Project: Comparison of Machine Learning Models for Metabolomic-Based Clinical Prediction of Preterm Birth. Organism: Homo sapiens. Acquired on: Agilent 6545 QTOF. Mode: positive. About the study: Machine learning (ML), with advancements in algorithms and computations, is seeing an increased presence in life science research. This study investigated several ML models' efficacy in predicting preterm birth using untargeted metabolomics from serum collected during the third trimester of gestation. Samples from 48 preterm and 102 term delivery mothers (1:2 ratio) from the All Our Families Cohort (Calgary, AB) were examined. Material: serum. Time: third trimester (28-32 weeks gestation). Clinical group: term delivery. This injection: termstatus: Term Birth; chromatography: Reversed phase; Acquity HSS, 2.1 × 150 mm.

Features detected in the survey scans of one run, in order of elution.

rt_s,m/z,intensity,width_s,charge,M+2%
206,239.148,1.9e3,3,1,-
206,139.051,1.2e3,3,-,-
206,201.110,1.8e3,5,-,-
206,233.089,1.0e3,3,-,-
206,135.101,3.7e3,3,-,-
206,293.146,2.2e3,6,-,-
206,219.053,1.4e3,4,-,-
206,223.144,1.2e3,3,-,-
206,323.100,7.4e2,3,-,-
206,107.541,6.2e2,4,-,-
207,173.018,1.6e3,3,-,-
207,87.028,6.9e2,4,-,-
207,73.064,6.4e2,3,-,-
207,167.002,1.6e3,4,-,-
207,208.094,1.0e3,5,-,-
208,117.102,1.8e3,3,-,-
208,111.044,1.8e3,4,-,-
208,144.101,9.9e2,3,-,-
208,209.078,4.4e3,6,1,-
208,247.114,6.4e2,10,-,-
208,372.188,2.9e3,15,-,-
208,542.293,2.2e3,3,1,-
208,257.098,2.1e3,10,-,-
208,200.127,1.7e3,4,-,-
208,267.132,1.3e3,5,-,-
208,478.250,1.3e3,4,1,-
208,203.053,1.3e3,4,-,-
208,367.182,9.8e2,4,-,-
208,221.169,8.4e2,3,-,-
208,271.078,8.1e2,5,-,-
209,390.198,3.2e3,4,1,-
209,239.142,9.4e2,2,-,-
209,91.054,8.0e2,4,-,-
209,379.182,6.3e2,5,-,-
209,275.109,3.1e3,3,-,-
209,142.065,1.4e3,3,-,-
209,195.063,1.3e3,3,-,-
209,302.146,1.1e3,3,-,-
209,409.186,3.4e3,2,1,-
209,229.104,3.2e3,5,1,-
209,130.065,2.5e3,4,1,-
209,143.072,2.0e3,3,-,-
209,117.057,1.5e3,3,-,-
209,160.076,1.3e3,3,-,-
209,289.048,1.1e3,4,-,-
209,115.054,8.9e2,3,-,-
209,447.132,7.5e2,3,-,-
209,306.038,7.1e2,5,-,-
210,271.114,2.1e3,8,-,-
210,249.060,2.0e3,4,-,-
210,394.231,1.4e3,8,1,-
210,301.124,1.4e3,4,-,-
210,349.144,7.8e2,4,-,-
210,266.099,6.4e2,3,-,-
210,431.224,2.3e3,2,-,-
210,238.106,1.0e3,4,-,-
210,256.115,6.9e2,5,-,-
210,464.234,8.9e2,3,-,-
210,515.282,6.3e2,3,-,-
211,315.140,8.8e2,11,-,-
211,219.110,3.3e3,4,1,-
211,289.124,2.0e3,10,-,-
211,200.089,1.4e3,5,-,-
211,161.065,1.0e3,4,-,-
211,283.173,5.7e2,3,-,-
211,114.091,1.7e3,4,-,-
211,373.191,6.6e2,15,-,-
212,269.098,1.9e3,7,-,-
212,172.052,8.6e2,3,-,-
212,185.114,7.8e2,3,-,-
213,197.128,2.0e3,4,-,-
213,237.159,1.2e3,3,-,-
213,259.114,1.0e3,6,-,-
213,258.108,8.5e2,5,-,-
213,255.132,7.8e2,5,-,-
213,173.107,2.4e3,3,-,-
213,445.240,2.2e3,8,1,-
213,281.112,2.0e3,4,1,27
213,233.063,1.9e3,3,-,-
213,178.084,1.2e3,13,-,-
213,177.050,9.9e2,5,-,-
213,242.107,7.4e2,6,-,-
213,168.063,7.0e2,5,-,-
213,199.156,6.0e2,4,-,-
213,213.073,1.4e3,4,-,-
213,189.123,1.1e3,3,-,-
214,61.007,1.3e3,10,-,-
214,102.091,6.4e2,3,-,-
214,506.245,1.8e3,4,1,-
214,115.075,1.2e3,4,-,-
214,253.154,6.6e2,4,-,-
214,167.068,6.0e2,4,-,-
214,432.209,1.6e3,5,1,-
215,404.214,1.5e3,6,-,-
215,418.224,1.0e3,12,-,-
215,337.172,8.2e2,4,-,-
215,448.240,8.8e2,5,-,-
215,617.313,8.1e2,10,-,-
215,331.135,7.2e2,7,-,-
215,171.062,7.1e2,5,-,-
215,97.991,5.8e2,4,-,-
215,153.052,4.1e3,4,-,-
215,305.096,3.3e3,2,1,-
215,327.077,1.8e3,3,-,-
215,150.043,1.7e3,3,-,-
215,131.036,1.5e3,4,-,-
215,210.043,1.2e3,4,-,-
215,299.145,7.8e2,4,-,-
216,261.142,3.8e3,3,1,63
216,105.525,3.7e3,4,-,-
216,113.060,3.0e3,4,-,-
216,299.079,1.2e3,2,-,-
216,261.064,1.1e3,5,-,-
216,193.045,7.6e2,5,-,-
216,240.158,6.5e2,4,-,-
216,251.174,3.6e3,3,1,-
216,542.293,3.4e3,3,-,-
216,319.161,1.9e3,7,1,-
216,126.091,1.5e3,3,-,-
216,545.292,1.4e3,5,1,-
216,148.112,1.3e3,3,-,-
216,96.520,1.1e3,4,-,-
216,226.015,9.7e2,4,-,-
216,298.125,7.6e2,4,-,-
216,103.590,6.3e2,3,-,-
216,410.226,6.2e2,6,-,-
216,121.088,3.1e3,3,-,-
216,151.032,2.0e3,4,-,-
216,165.138,1.1e3,3,-,-
216,275.136,7.0e2,9,-,-
216,195.149,6.3e2,3,-,-
217,200.128,1.0e3,3,-,-
217,543.282,8.8e2,6,-,-
217,245.099,3.1e3,7,1,-
217,154.084,6.0e2,3,-,-
218,158.117,4.2e3,3,1,-
218,211.057,2.3e3,3,-,-
218,182.080,2.1e3,5,-,-
218,303.140,1.9e3,4,-,-
218,180.099,8.8e2,4,-,-
218,159.065,8.4e2,3,-,-
218,212.089,6.4e2,5,-,-
218,112.112,5.9e2,3,-,-
218,168.099,1.0e3,4,-,-
218,132.102,9.1e2,5,-,-
218,263.079,7.8e2,9,-,-
218,199.094,4.0e3,4,-,-
219,345.150,7.6e2,7,-,-
219,208.094,6.0e2,5,-,-
219,244.154,6.8e2,3,-,-
220,189.123,1.7e3,3,-,-
220,467.175,7.6e2,4,-,-
221,198.083,2.6e3,3,2,-
221,208.133,1.2e3,4,-,-
221,96.080,7.2e2,3,-,-
221,413.214,6.6e2,7,-,-
221,357.210,6.5e2,3,-,-
221,153.578,6.0e2,3,-,-
221,198.044,3.4e3,3,-,-
221,102.091,3.4e3,4,-,-
221,117.549,1.9e3,4,-,-
221,171.099,7.4e2,4,-,-
221,76.523,7.3e2,3,-,-
221,234.109,5.7e2,4,-,-
222,232.153,8.8e2,3,-,-
222,158.096,1.2e3,5,-,-
222,283.165,6.6e2,2,-,-
222,185.104,5.7e2,5,-,-
223,255.170,1.6e3,3,-,-
223,184.097,1.5e3,3,-,-
223,344.156,7.7e2,3,-,-
223,283.171,6.3e2,3,-,-
223,161.064,5.7e2,4,-,-
224,217.097,3.7e3,3,1,-
224,259.114,3.6e3,3,-,-
224,209.137,1.3e3,3,-,-
224,297.130,6.5e2,7,-,-
225,225.043,3.0e3,3,-,-
225,163.073,2.7e3,4,1,-
225,122.044,2.5e3,3,-,-
225,130.030,8.7e2,3,-,-
225,142.054,8.6e2,2,-,-
225,102.032,8.4e2,4,-,-
225,136.046,7.8e2,4,-,-
225,207.063,2.5e3,6,-,-
225,131.049,2.4e3,4,-,-
225,213.109,2.1e3,7,1,-
225,249.070,1.7e3,3,-,-
225,187.096,1.1e3,6,-,-
225,151.076,9.6e2,4,-,-
225,110.536,8.4e2,4,-,-
225,180.578,6.8e2,2,-,-
225,416.214,3.6e3,7,-,-
225,81.017,1.6e3,4,-,-
225,133.538,1.1e3,7,-,-
225,200.089,1.1e3,4,-,-
225,243.054,8.8e2,6,-,-
225,193.093,7.7e2,3,-,-
226,169.086,1.8e3,4,-,-
226,653.360,9.2e2,3,1,-
